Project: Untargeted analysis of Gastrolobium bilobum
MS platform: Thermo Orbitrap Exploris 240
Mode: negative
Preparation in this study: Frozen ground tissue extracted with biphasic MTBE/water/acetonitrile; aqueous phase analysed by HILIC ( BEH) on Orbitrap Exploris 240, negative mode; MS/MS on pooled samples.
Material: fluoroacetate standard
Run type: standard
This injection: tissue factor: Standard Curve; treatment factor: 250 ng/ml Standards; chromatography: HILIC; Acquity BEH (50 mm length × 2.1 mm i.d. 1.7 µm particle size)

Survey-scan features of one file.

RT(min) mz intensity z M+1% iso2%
2.53 195.895 5.0e4 - - -
2.53 410.803 3.3e4 - - -
2.53 207.051 2.7e4 - - -
2.53 227.056 5.7e4 - - -
2.54 294.880 1.2e5 - - -
2.54 534.804 4.7e4 - - -
2.54 155.897 4.5e4 - - -
2.54 299.919 3.0e4 - - -
2.54 192.933 2.4e4 - - -
2.54 288.937 1.1e5 - - -
2.54 248.960 4.2e4 - - -
2.54 175.959 3.6e4 - - -
2.54 362.941 2.8e4 - - -
2.54 146.035 5.8e4 - - -
2.54 118.016 2.8e4 - - -
2.54 227.967 2.8e4 - - -
2.54 482.789 5.2e4 - - -
2.54 349.867 3.0e4 - - -
2.54 340.855 2.5e4 - - -
2.55 205.923 4.1e4 - - -
2.55 342.815 2.9e4 - - -
2.55 472.834 1.0e5 - - -
2.55 100.905 7.9e4 - - -
2.55 247.960 4.4e4 - - -
2.55 384.846 3.6e4 - - -
2.55 82.972 2.8e4 - - -
2.55 376.873 2.5e4 - - -
2.55 404.846 1.3e5 - - -
2.55 394.891 9.5e4 - - -
2.55 68.996 7.8e4 - - -
2.55 159.894 2.8e4 - - -
2.55 197.963 1.3e5 - - -
2.55 408.823 5.5e4 - - -
2.55 540.821 3.4e4 - - -
2.55 212.882 3.4e4 - - -
2.56 194.924 3.1e4 - - -
2.56 212.896 2.8e4 - - -
2.56 178.815 2.6e4 - - -
2.56 92.920 3.6e4 - - -
2.56 256.921 2.5e4 - - -
2.56 102.949 1.4e5 - - -
2.56 387.842 5.2e4 - - -
2.56 190.842 3.5e4 - - -
2.56 388.841 2.7e4 - - -
2.56 126.881 1.6e5 - - -
2.57 476.776 3.5e4 - - -
2.57 136.910 2.4e5 - - -
2.57 138.907 1.1e5 - - -
2.57 356.924 6.0e4 - - -
2.57 68.996 6.6e4 - - -
2.57 160.893 2.9e4 - - -
2.57 123.902 2.5e4 - - -
2.58 288.936 1.5e5 - - -
2.58 324.835 4.0e4 - - -
2.58 326.842 3.4e4 - - -
2.58 524.849 3.1e4 - - -
2.58 136.910 2.8e5 - - -
2.58 178.904 7.3e4 - - -
2.58 134.047 3.4e4 - - -
2.59 388.874 2.5e5 - - -
2.59 289.938 3.2e4 - - -
2.59 248.960 2.5e4 - - -
2.59 424.911 2.9e4 - - -
2.60 64.946 2.9e4 - - -
2.60 79.018 2.7e4 - - -
2.60 310.931 1.1e5 - - -
2.60 226.801 4.6e4 - - -
2.60 168.875 5.2e4 - - -
2.60 134.915 2.5e4 - - -
2.60 322.887 2.5e4 - - -
2.61 191.855 2.5e4 - - -
2.61 182.978 6.2e4 - - -
2.61 227.060 5.3e4 - - -
2.61 508.805 3.8e4 - - -
2.61 192.933 3.7e4 - - -
2.61 82.972 3.1e4 - - -
2.61 194.989 2.8e4 - - -
2.61 121.039 3.3e4 - - -
2.62 564.828 3.4e4 - - -
2.62 98.907 2.3e5 - - -
2.62 100.905 8.8e4 - - -
2.62 176.952 2.7e4 - - -
2.62 142.897 9.4e4 - - -
2.62 68.996 6.8e4 - - -
2.62 290.934 3.5e4 - - -
2.62 160.893 3.2e4 - - -
2.62 289.938 3.0e4 - - -
2.62 203.074 3.6e4 - - -
2.63 372.902 1.9e5 - - -
2.63 318.891 5.6e4 - - -
2.63 212.882 3.9e4 - - -
2.63 118.016 3.0e4 - - -
2.63 192.928 3.0e4 - - -
2.63 82.028 2.7e4 - - -
2.63 68.002 1.1e5 - - -
2.63 227.054 4.7e4 - - -
2.63 135.043 4.6e4 - - -
2.63 226.927 3.7e4 - - -
2.63 126.905 3.3e4 - - -
2.63 648.790 3.2e4 - - -
2.63 492.832 3.0e4 - - -
2.63 440.889 9.0e4 - - -
2.63 176.960 6.3e4 - - -
2.63 160.038 3.8e4 - - -
2.64 434.871 1.2e5 - - -
2.64 68.996 6.2e4 - - -
2.64 182.977 6.1e4 - - -
2.64 96.020 4.8e4 - - -
2.64 80.002 4.6e4 - - -
2.64 308.907 3.7e4 - - -
2.64 147.019 3.7e4 - - -
2.64 518.832 1.2e5 - - -
2.64 168.836 2.9e4 - - -
2.64 134.914 2.8e4 - - -
2.64 144.894 5.6e4 - - -
2.64 186.888 2.7e4 - - -
2.65 387.843 3.5e4 - - -
2.65 134.047 3.4e4 - - -
2.65 524.849 3.1e4 - - -
2.65 190.843 2.5e4 - - -
2.65 100.905 8.6e4 - - -
2.65 168.989 3.2e4 - - -
2.65 184.890 3.6e4 - - -
2.65 175.960 1.3e5 - - -
2.65 178.949 8.3e4 - - -
2.65 310.858 7.5e4 - - -
2.65 68.996 6.2e4 - - -
2.66 91.000 2.6e5 - - -
2.66 570.846 3.6e4 - - -
2.66 146.961 1.2e5 - - -
2.66 176.952 3.1e4 - - -
2.66 570.777 3.0e4 - - -
2.66 502.858 8.7e4 - - -
2.66 464.821 2.8e4 - - -
2.66 321.889 6.0e4 - - -
2.67 182.978 6.8e4 - - -
2.67 378.845 3.2e4 - - -
2.67 305.918 2.8e4 - - -
2.67 337.876 5.4e4 - - -
2.67 191.946 5.1e4 - - -
2.67 182.860 2.6e4 - - -
2.67 450.844 1.8e5 - - -
2.67 207.931 2.9e4 - - -
2.68 68.996 6.9e4 - - -
2.68 227.053 3.9e4 - - -
2.68 492.832 3.4e4 - - -
2.68 80.002 4.6e4 - - -
2.68 580.801 5.1e4 - - -
2.68 344.979 4.2e4 - - -
2.68 387.842 3.1e4 - - -
2.68 82.972 3.1e4 - - -
2.68 122.023 2.9e4 - - -
2.69 586.819 4.8e4 - - -
2.69 121.039 3.0e4 - - -
2.69 118.016 2.5e4 - - -
2.69 146.035 6.2e4 - - -
2.69 187.889 5.0e4 - - -
2.69 96.020 4.7e4 - - -
2.69 135.042 4.2e4 - - -
2.69 212.882 3.0e4 - - -
2.70 482.789 3.0e4 - - -
2.70 128.878 1.1e5 - - -
2.70 196.894 2.5e4 - - -
2.70 466.816 1.6e5 - - -
2.70 362.875 3.4e4 - - -
2.70 134.914 3.1e4 - - -
2.70 184.984 2.9e4 - - -
2.70 64.946 2.7e4 - - -
2.71 191.928 3.8e4 - - -
2.71 134.035 3.4e4 - - -
2.71 322.888 2.5e4 - - -
2.71 192.928 3.6e4 - - -
2.71 205.923 3.0e4 - - -
2.71 187.942 2.8e4 - - -
2.71 100.905 8.0e4 - - -
2.72 68.996 6.6e4 - - -
2.72 378.918 4.6e4 - - -
2.72 239.903 3.5e4 - - -
2.72 188.894 2.7e4 - - -
2.72 159.894 2.7e4 - - -
2.72 247.960 4.9e4 - - -
2.72 312.855 2.6e4 - - -
2.72 189.889 2.6e4 - - -
2.72 508.805 3.5e4 - - -
2.73 226.801 2.6e4 - - -
2.73 456.861 1.1e5 - - -
2.73 180.862 5.9e4 - - -
2.73 188.888 2.8e4 - - -
2.73 534.804 1.0e5 - - -
2.73 204.957 3.3e4 - - -
2.73 212.882 2.7e4 - - -
2.73 194.989 2.7e4 - - -
2.74 206.979 2.5e4 - - -
2.74 226.928 3.5e4 - - -
2.74 182.860 3.4e4 - - -
2.74 218.965 3.3e4 - - -
2.74 68.996 6.9e4 - - -
2.74 96.020 2.9e4 - - -
2.75 161.046 4.9e4 - - -
2.75 79.018 4.1e4 - - -
2.75 160.038 4.1e4 - - -
2.75 184.890 3.5e4 - - -
2.75 145.039 3.1e4 - - -
2.75 134.035 2.9e4 - - -
2.75 492.832 2.8e4 - - -
2.75 178.865 5.9e4 - - -
2.75 207.931 2.7e4 - - -
2.75 326.852 3.0e4 - - -
2.76 68.996 6.2e4 - - -
2.76 110.934 3.6e4 - - -
2.76 346.979 3.3e4 - - -
2.76 275.880 3.1e4 - - -
2.76 134.875 2.6e4 - - -
2.77 135.043 4.7e4 - - -
2.77 188.894 4.5e4 - - -
2.77 172.830 2.5e4 - - -
2.77 126.905 3.1e4 - - -
2.77 136.872 2.9e4 - - -
2.77 464.821 3.3e4 - - -
2.77 176.952 2.9e4 - - -
2.77 394.838 2.6e4 - - -
2.77 378.845 2.9e4 - - -
2.78 192.933 4.4e4 - - -
2.78 330.807 3.3e4 - - -
2.78 182.980 5.6e4 - - -
2.78 524.849 3.3e4 - - -
2.78 112.015 3.2e4 - - -
2.79 68.996 7.1e4 - - -
2.79 227.057 6.1e4 - - -
2.79 191.946 3.5e4 - - -
2.79 191.928 2.9e4 - - -
2.79 464.821 2.7e4 - - -
2.79 172.830 2.5e4 - - -
2.79 338.860 4.1e4 - - -
2.79 184.890 2.6e4 - - -
2.79 232.932 3.0e4 - - -
2.79 602.792 2.5e4 - - -
2.80 344.979 3.2e4 - - -
2.80 226.927 3.0e4 - - -
2.80 180.979 2.7e4 - - -
2.80 203.075 2.6e4 - - -
2.80 168.836 3.4e4 - - -
2.80 327.832 2.7e4 - - -
2.80 64.946 2.5e4 - - -
2.80 164.957 2.5e4 - - -
2.81 100.905 7.1e4 - - -
2.81 206.966 3.0e4 - - -
2.81 334.824 2.6e4 - - -
2.81 239.903 3.2e4 - - -
2.82 187.942 3.2e4 - - -
2.82 126.905 3.0e4 - - -
2.82 68.996 8.6e4 - - -
2.82 394.840 2.6e4 - - -
2.82 180.894 2.4e4 - - -
2.82 188.888 3.5e4 - - -
2.83 362.875 3.1e4 - - -
2.83 271.166 2.6e4 - - -
2.83 102.902 2.4e4 - - -
2.83 100.905 7.1e4 - - -
2.83 96.020 3.4e4 - - -
2.83 161.046 3.4e4 - - -
2.83 275.880 2.8e4 - - -
2.83 226.966 2.4e4 - - -
2.83 264.882 4.1e4 - - -
2.83 207.051 3.8e4 - - -
2.83 92.920 2.4e4 - - -
2.84 212.882 2.9e4 - - -
2.84 337.876 2.9e4 - - -
2.84 121.039 2.5e4 - - -
2.84 191.928 3.9e4 - - -
2.84 203.074 3.0e4 - - -
2.84 79.018 3.5e4 - - -
2.84 176.960 2.9e4 - - -
2.84 227.058 5.8e4 - - -
2.84 180.979 3.3e4 - - -
2.85 338.860 3.0e4 - - -
2.85 326.852 2.7e4 - - -
2.85 136.984 4.2e4 - - -
2.85 207.051 3.7e4 - - -
2.85 206.979 3.3e4 - - -
2.86 121.039 3.9e4 - - -
2.86 275.880 3.0e4 - - -
2.86 182.980 4.9e4 - - -
2.86 256.964 3.3e4 - - -
2.86 486.766 3.0e4 - - -
2.86 144.943 7.1e4 - - -
2.86 210.898 2.8e4 - - -
2.86 384.846 4.2e4 - - -
2.87 208.977 5.4e4 - - -
2.87 168.876 3.3e4 - - -
2.87 226.927 2.5e4 - - -
2.88 334.863 1.1e5 - - -
2.88 224.803 3.8e4 - - -
2.88 256.921 3.7e4 - - -
2.88 191.855 2.9e4 - - -
2.88 554.719 2.5e4 - - -
2.88 187.942 2.9e4 - - -
2.88 464.822 2.8e4 - - -
2.88 188.888 3.0e4 - - -
2.88 68.996 7.1e4 - - -
2.88 121.016 3.0e4 - - -
2.89 337.861 7.5e4 - - -
2.89 203.075 2.6e4 - - -
2.89 144.992 2.4e4 - - -
2.89 100.905 6.4e4 - - -
2.89 82.972 3.6e4 - - -
2.89 192.928 2.8e4 - - -
2.89 298.835 6.6e4 - - -
2.89 126.905 2.9e4 - - -
2.89 135.042 4.3e4 - - -
2.89 150.983 3.5e4 - - -
2.89 110.934 3.2e4 - - -
2.89 334.824 3.0e4 - - -
2.89 147.939 3.0e4 - - -
2.89 183.002 2.8e4 - - -
2.89 147.019 4.7e4 - - -
2.90 227.055 5.8e4 - - -
2.90 234.832 2.5e4 - - -
2.90 161.885 5.8e4 - - -
2.90 308.864 9.7e4 - - -
2.90 247.960 4.3e4 - - -
2.90 191.928 2.8e4 - - -
2.91 327.832 4.0e4 - - -
2.91 188.933 1.5e5 - - -
2.91 232.960 4.5e4 - - -
2.91 236.759 3.1e4 - - -
2.91 121.039 3.0e4 - - -
2.91 271.166 3.0e4 - - -
2.91 153.900 1.4e5 - - -
2.91 68.996 7.3e4 - - -
2.91 230.962 2.5e4 - - -
2.91 328.827 9.8e4 - - -
2.91 227.061 4.7e4 - - -
2.91 334.824 3.3e4 - - -
2.92 179.981 6.7e4 - - -
2.92 136.984 6.4e4 - - -
2.92 226.801 4.4e4 - - -
2.92 203.074 2.7e4 - - -
2.92 554.719 4.6e4 - - -
2.92 335.891 2.9e4 - - -
2.92 100.905 5.8e4 - - -
2.92 96.020 3.8e4 - - -
2.92 66.010 9.7e4 - - -
2.92 80.002 3.7e4 - - -
2.92 256.946 3.5e4 - - -
2.92 318.891 2.8e4 - - -
2.93 308.934 2.7e4 - - -
2.93 182.859 2.7e4 - - -
2.93 182.999 7.4e4 - - -
2.93 168.875 2.9e4 - - -
2.93 188.894 2.6e4 - - -
2.93 258.951 1.2e5 - - -
2.93 207.931 5.8e4 - - -
2.93 68.996 9.2e4 - - -
2.93 346.978 5.1e4 - - -
2.94 163.929 1.0e5 - - -
2.94 271.166 2.5e4 - - -
2.94 235.926 2.4e5 - - -
2.94 145.931 3.6e4 - - -
2.94 157.872 2.9e4 - - -
2.94 225.897 7.8e4 - - -
2.94 554.719 3.3e4 - - -
2.94 191.855 3.7e4 - - -
2.95 257.955 1.0e5 - - -
2.95 307.856 1.0e5 - - -
2.95 258.959 4.9e4 - - -
2.95 228.960 2.3e5 - - -
2.95 102.949 2.0e5 - - -
2.95 232.952 9.6e4 - - -
2.95 384.846 4.8e4 - - -
2.95 353.849 1.2e5 - - -
2.95 191.928 6.2e4 - - -
2.95 324.835 5.1e4 - - -
2.95 202.961 3.7e4 - - -
2.95 285.909 8.0e4 - - -
2.95 100.905 7.8e4 - - -
2.95 96.970 6.7e4 - - -
2.95 126.905 3.3e4 - - -
2.95 232.960 3.0e4 - - -
2.95 212.895 2.7e4 - - -
2.96 214.880 1.2e5 - - -
2.96 82.972 2.9e4 - - -
2.96 194.989 2.7e4 - - -
2.96 334.824 2.6e4 - - -
2.96 207.976 1.5e5 - - -
2.96 68.996 1.1e5 - - -
2.96 280.938 9.8e4 - - -
2.96 316.801 8.7e4 - - -
2.96 239.903 5.0e4 - - -
2.96 128.975 8.4e4 - - -
2.96 205.923 3.6e4 - - -
2.96 324.908 2.8e4 - - -
2.96 152.979 2.7e5 - - -
2.96 120.032 1.8e5 - - -
2.96 306.938 1.6e5 - - -
2.96 482.789 8.0e4 - - -
2.96 79.018 3.7e4 - - -
2.97 210.950 8.5e4 - - -
2.97 212.882 4.4e4 - - -
2.97 96.020 3.7e4 - - -
